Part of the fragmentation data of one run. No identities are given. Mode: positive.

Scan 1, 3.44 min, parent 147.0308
88.9527/15%  97.0077/45%  120.0238/21%
122.0192/25%  123.0227/15%  123.9645/59%
124.0149/100%  128.9507/30%  130.0080/24%
142.0255/13%

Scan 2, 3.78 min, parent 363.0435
84.9596/9%  180.0447/7%  208.0397/26%
226.0499/15%  323.0545/12%  335.0485/39%
353.0593/100%  354.0630/9%  363.0438/49%

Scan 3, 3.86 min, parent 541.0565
108.0443/17%  156.0113/100%  271.0314/60%
272.0338/4%

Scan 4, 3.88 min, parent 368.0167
272.0010/9%  326.9895/15%  345.0000/100%
346.0014/8%  363.0092/24%

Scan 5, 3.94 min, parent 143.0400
56.9653/10%  60.9581/6%  70.0128/20%
79.0181/98%  84.9598/67%  88.0232/50%
97.0076/20%  102.0130/8%  102.9703/13%
120.0236/100%

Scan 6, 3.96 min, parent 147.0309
64.9277/10%  88.9526/17%  97.0076/33%
105.9538/12%  120.0237/10%  122.0193/24%
123.9645/59%  124.0150/100%  128.9508/15%
130.0080/12%

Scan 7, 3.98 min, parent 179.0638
56.9653/100%  97.9914/56%  113.9633/6%
116.0019/38%  119.0491/8%  134.0123/6%
155.9745/6%  179.0638/69%

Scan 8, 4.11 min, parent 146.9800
64.9276/7%  88.9527/9%  97.0076/21%
120.0238/8%  122.0192/30%  123.0232/13%
123.9644/41%  124.0149/100%  128.9509/11%
142.0253/10%

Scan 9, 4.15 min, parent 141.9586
56.9652/8%  70.0128/18%  79.0180/100%
88.0232/56%  97.0076/13%  100.0243/6%
102.0131/5%  113.9637/5%  118.9681/6%
120.0236/71%

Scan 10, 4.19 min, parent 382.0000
340.9781/17%  358.9889/100%  359.9921/10%
376.9997/19%

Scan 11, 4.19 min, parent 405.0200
340.9777/16%  358.9888/100%  359.9900/7%
376.9994/19%  382.0057/5%

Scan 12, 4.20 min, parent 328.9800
75.8919/2%  97.9041/2%  108.0445/15%
132.0136/9%  144.9014/2%  156.0115/32%
157.0152/3%  158.0072/3%  287.0179/18%
328.9847/100%

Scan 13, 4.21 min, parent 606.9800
156.0111/15%  285.0197/5%  340.9792/20%
358.9886/100%  359.9921/5%  377.0001/19%

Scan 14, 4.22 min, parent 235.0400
70.0052/2%  84.9597/3%  99.9867/2%
117.9971/2%  171.9954/2%  200.0695/16%
201.0743/2%  210.7573/2%  235.0382/100%

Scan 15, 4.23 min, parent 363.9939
91.9090/6%  112.9882/6%  206.9096/7%
206.9290/24%  224.9401/12%  285.8094/8%
340.9817/8%  355.1735/8%  358.9884/100%
359.9929/8%

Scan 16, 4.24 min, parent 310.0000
100.1104/26%  114.8873/23%  146.0334/20%
238.0863/44%  274.7689/22%  282.0757/100%
286.9305/27%  310.0038/37%

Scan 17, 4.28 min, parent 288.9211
84.9597/9%  90.9767/100%  108.0446/21%
109.0477/5%  156.0119/16%  157.0139/8%
158.0076/27%  220.9358/22%  224.8968/7%
242.9065/16%

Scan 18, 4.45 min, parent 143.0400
56.9653/10%  60.9581/5%  70.0129/18%
79.0181/100%  84.9598/32%  88.0232/46%
97.0076/11%  102.0130/5%  102.9703/6%
120.0236/56%

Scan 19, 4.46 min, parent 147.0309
64.9276/7%  64.9551/8%  88.9524/10%
97.0076/23%  122.0193/23%  123.0227/10%
123.9645/48%  124.0150/100%  142.0250/11%
147.0307/9%

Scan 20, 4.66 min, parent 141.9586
56.9653/12%  60.9581/6%  70.0128/16%
79.0180/100%  88.0232/53%  97.0077/11%
100.0242/4%  102.0129/4%  118.9680/6%
120.0236/61%

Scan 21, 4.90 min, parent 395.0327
349.0255/9%  355.0446/54%  367.0382/88%
368.0419/8%  370.0256/12%  385.0488/100%
386.0502/9%

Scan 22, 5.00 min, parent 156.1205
56.9653/29%  72.9374/7%  74.9379/12%
77.0419/11%  93.0367/7%  97.9913/9%
105.0730/100%  115.9640/36%  133.1043/26%
133.9747/12%

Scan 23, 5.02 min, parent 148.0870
88.9526/18%  97.0077/19%  107.9501/4%
120.0237/5%  121.0280/5%  124.0150/11%
125.9610/4%  130.0080/11%  130.9665/6%
148.0868/100%

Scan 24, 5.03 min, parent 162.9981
80.9450/9%  82.0138/16%  84.9599/8%
100.0243/100%  116.9664/13%  118.0349/38%
123.0404/8%  139.9821/38%  140.0298/49%
141.0508/6%

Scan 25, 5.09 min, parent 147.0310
64.9275/8%  64.9551/9%  88.9526/7%
97.0076/12%  105.9538/9%  122.0192/24%
123.0230/10%  123.9643/88%  124.0148/100%
142.0255/12%

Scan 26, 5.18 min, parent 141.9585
56.9652/8%  70.0128/18%  79.0180/100%
88.0231/51%  120.0235/16%

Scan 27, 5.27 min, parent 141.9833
56.9652/15%  70.0128/18%  79.0180/100%
84.9597/32%  88.0231/49%  97.0076/10%
102.9701/6%  120.0235/23%  121.9660/19%
122.0191/85%

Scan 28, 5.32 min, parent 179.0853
56.9652/48%  97.9913/21%  116.0018/15%
134.0125/2%  179.0852/100%

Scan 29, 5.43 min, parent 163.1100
82.0138/16%  100.0242/100%  105.0334/14%
116.9660/7%  118.0348/33%  123.0401/10%
123.0800/6%  139.9820/14%  140.0296/28%
163.1116/18%

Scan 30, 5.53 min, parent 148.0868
88.9525/11%  97.0076/6%  107.9503/4%
121.0284/5%  123.9642/5%  124.0149/9%
124.9676/3%  130.0080/4%  130.9662/5%
148.0867/100%

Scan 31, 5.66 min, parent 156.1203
56.9652/12%  72.9373/8%  74.9377/13%
77.0418/10%  93.0366/7%  105.0730/100%
113.9635/8%  115.9640/38%  133.1041/24%
133.9745/10%

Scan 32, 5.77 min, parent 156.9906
56.9652/19%  74.9377/25%  77.0418/10%
92.9480/7%  93.0366/7%  105.0730/100%
106.0724/6%  115.9640/71%  133.1042/23%
133.9744/24%

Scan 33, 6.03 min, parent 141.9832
56.9652/8%  70.0128/19%  79.0180/100%
88.0231/50%  118.9673/10%  120.0235/7%

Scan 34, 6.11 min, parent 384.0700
74.8812/4%  82.9449/4%  103.0095/4%
292.0852/7%  316.0855/27%  328.0862/17%
334.0962/10%  346.0974/9%  384.0756/100%

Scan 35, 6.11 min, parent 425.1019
90.9765/5%  316.0837/11%  328.0862/9%
346.0964/14%  384.0750/100%  385.0780/13%
402.0863/35%  425.1008/5%

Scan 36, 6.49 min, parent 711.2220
316.0851/14%  370.0598/6%  398.0908/100%
399.0939/12%  416.1012/27%

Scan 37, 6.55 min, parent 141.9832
56.9652/10%  70.0128/20%  79.0180/100%
88.0231/49%  118.9673/9%

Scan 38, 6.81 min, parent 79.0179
61.0110/23%  62.0188/4%  63.9981/75%
79.0213/100%

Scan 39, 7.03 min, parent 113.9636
62.0241/5%  71.0293/100%  72.9374/19%
80.0345/20%  90.9476/7%  100.0243/4%

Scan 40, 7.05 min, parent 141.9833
56.9652/9%  70.0128/20%  79.0180/100%
88.0231/46%  118.9673/10%

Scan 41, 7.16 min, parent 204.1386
72.9375/8%  113.9636/100%  131.9742/47%
154.9902/16%  163.0982/4%  204.1386/29%

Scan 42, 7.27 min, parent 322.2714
75.8732/4%  82.9449/4%  91.0542/90%
130.9516/4%  157.8672/4%  181.1011/5%
198.1277/27%  220.2327/4%  276.8526/7%
322.2717/100%

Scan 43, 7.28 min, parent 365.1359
124.0023/2%  188.9186/3%  206.9286/16%
224.9394/10%  318.9270/2%  323.6775/3%
365.1357/100%

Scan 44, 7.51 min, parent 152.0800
88.0042/100%  89.0019/24%  97.0095/55%
98.0072/17%  100.0143/14%  111.0202/41%
112.0179/12%  115.9640/25%  133.9746/15%
152.0816/17%

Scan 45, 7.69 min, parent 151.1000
87.0041/9%  88.0042/100%  97.0095/55%
110.0712/10%  111.0202/43%  115.9640/23%
133.9745/13%  134.0711/6%  138.9800/11%
151.0980/8%

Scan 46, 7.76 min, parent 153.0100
88.0042/100%  89.0019/69%  97.0095/52%
98.0072/38%  100.0142/27%  101.0113/18%
111.0201/48%  112.0178/37%  115.9639/24%
117.9594/17%

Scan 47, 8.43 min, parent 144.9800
62.9294/17%  81.0145/4%  103.9555/12%
120.9647/5%  121.9661/100%  144.9821/11%

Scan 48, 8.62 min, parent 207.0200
84.9597/5%  115.9639/100%  116.9723/5%
133.9745/33%  156.9906/10%  165.9908/8%
184.0013/12%

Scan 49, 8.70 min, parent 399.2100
57.0703/53%  115.9640/69%  117.9594/100%
133.9747/11%  135.9700/28%  199.0734/10%
334.8256/7%  335.8201/31%  358.8362/6%
399.2122/90%

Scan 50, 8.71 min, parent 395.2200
115.9639/33%  116.9718/26%  158.9950/32%
173.0100/42%  174.9901/76%  177.0058/39%
189.0054/67%  313.1660/37%  331.1771/100%
349.1881/59%

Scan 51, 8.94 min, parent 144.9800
62.9294/17%  103.9554/12%  121.9661/100%
144.9820/12%

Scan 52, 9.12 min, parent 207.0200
115.9640/100%  133.9745/34%  156.9906/10%
165.9908/8%  184.0014/12%

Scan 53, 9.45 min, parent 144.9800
62.9294/18%  103.9554/12%  121.9660/100%
144.9820/12%

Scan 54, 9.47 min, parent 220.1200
113.9637/22%  131.9744/9%  136.0871/9%
137.9228/29%  138.9589/34%  155.9338/43%
156.9694/100%  173.9442/10%  178.1339/10%
179.9855/8%

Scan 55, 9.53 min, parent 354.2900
59.0495/19%  87.0441/5%  103.0753/100%
312.3253/69%  313.3286/36%

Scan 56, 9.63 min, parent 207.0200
115.9640/100%  133.9746/33%  156.9906/10%
165.9910/7%  184.0015/12%

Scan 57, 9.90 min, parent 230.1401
118.9494/21%  119.9573/15%  120.9648/8%
136.9602/15%  143.9813/6%  148.0867/25%
165.9626/29%  188.1178/4%  189.1139/15%
230.1419/100%

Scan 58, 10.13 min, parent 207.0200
115.9640/100%  133.9745/36%  156.9906/11%
165.1133/4%  165.9908/8%  184.0014/13%

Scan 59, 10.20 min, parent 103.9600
62.9294/100%  75.0999/58%

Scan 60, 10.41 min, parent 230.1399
66.0231/4%  118.9492/6%  124.0867/5%
148.0870/26%  153.0721/4%  165.9626/18%
188.1172/6%  189.0754/5%  189.1143/5%
230.1425/100%

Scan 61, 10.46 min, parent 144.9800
62.9294/18%  103.9555/11%  121.9661/100%
144.9821/13%

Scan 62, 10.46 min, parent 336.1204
64.9777/3%  65.9369/2%  87.9771/3%
90.9763/27%  91.0790/3%  158.9641/12%
336.1205/100%

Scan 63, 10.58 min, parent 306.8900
83.0855/5%  90.9766/100%  167.9940/17%
170.0304/17%

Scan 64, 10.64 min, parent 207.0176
115.9640/100%  133.9745/37%  156.9907/11%
165.1136/5%  165.9909/8%  184.0016/13%

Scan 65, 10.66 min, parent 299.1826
90.9766/10%  101.9533/2%  162.9979/13%
235.8952/2%  253.1772/10%  265.0094/2%
299.1823/100%

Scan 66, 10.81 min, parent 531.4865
55.9881/3%  90.9764/32%  158.9642/10%
226.9519/6%  242.9556/5%  419.8211/5%
531.4858/100%

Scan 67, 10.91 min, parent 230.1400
58.0657/3%  110.9453/3%  118.9493/5%
119.9567/5%  148.0871/20%  149.0700/3%
165.9627/15%  176.8816/4%  189.1140/14%
230.1420/100%

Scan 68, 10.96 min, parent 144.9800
62.9294/18%  103.9555/12%  121.9661/100%
144.9820/12%

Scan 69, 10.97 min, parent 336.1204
64.9778/6%  90.9765/55%  158.9642/25%
308.0869/4%  336.1200/100%

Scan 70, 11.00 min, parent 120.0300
79.0214/100%  79.9380/18%  79.9909/18%
96.0444/29%

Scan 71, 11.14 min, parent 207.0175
115.9640/100%  133.9745/36%  156.9906/11%
165.1133/5%  165.9909/8%  184.0013/15%

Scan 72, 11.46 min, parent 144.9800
62.9294/18%  103.9555/12%  121.9661/100%
144.9821/13%

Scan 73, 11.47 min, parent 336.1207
64.9777/8%  84.8751/4%  90.9766/66%
144.9564/4%  158.9643/32%  188.1348/4%
192.9828/4%  295.0932/5%  336.1201/100%

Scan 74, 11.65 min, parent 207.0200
115.9640/100%  116.9726/4%  133.9745/37%
156.9906/11%  165.1134/4%  165.9910/7%
184.0014/14%

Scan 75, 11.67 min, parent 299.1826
162.9971/14%  253.1765/12%  299.1821/100%

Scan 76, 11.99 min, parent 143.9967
56.9652/12%  70.0128/28%  79.0180/100%
84.9597/6%  88.0231/30%  121.9660/13%
122.0191/13%

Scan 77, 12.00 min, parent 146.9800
64.9276/17%  64.9550/8%  83.0130/6%
105.9537/12%  122.0191/5%  123.9643/100%
124.0148/21%  146.9802/10%

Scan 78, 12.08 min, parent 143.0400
56.9652/10%  70.0128/25%  79.0180/100%
84.9597/9%  88.0231/37%  120.0235/22%

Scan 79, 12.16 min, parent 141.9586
56.9652/9%  60.9580/5%  70.0128/18%
79.0180/100%  88.0231/50%  97.0075/12%
102.0129/6%  113.9636/4%  118.9674/14%
120.0235/69%

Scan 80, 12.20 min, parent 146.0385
55.9349/12%  64.9275/17%  88.9526/8%
88.9683/13%  97.0075/15%  105.9539/13%
122.0190/12%  123.9644/100%  124.0147/42%
128.9506/52%

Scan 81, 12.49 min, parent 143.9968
79.0180/13%  84.9598/100%  88.0232/7%
97.0076/14%  102.9702/20%  120.0236/48%
120.9807/8%  121.9661/7%  122.0192/69%

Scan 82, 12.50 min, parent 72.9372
55.0547/100%  55.9348/13%  57.0577/18%
72.9373/75%

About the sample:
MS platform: Q Exactive
Preparation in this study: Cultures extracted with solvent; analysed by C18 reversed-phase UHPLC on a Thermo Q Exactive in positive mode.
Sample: run type: standard; method: C18 RP-UHPLC positive, Q Exactive
Dataset: cheese cultures - Jan 2018
Accession: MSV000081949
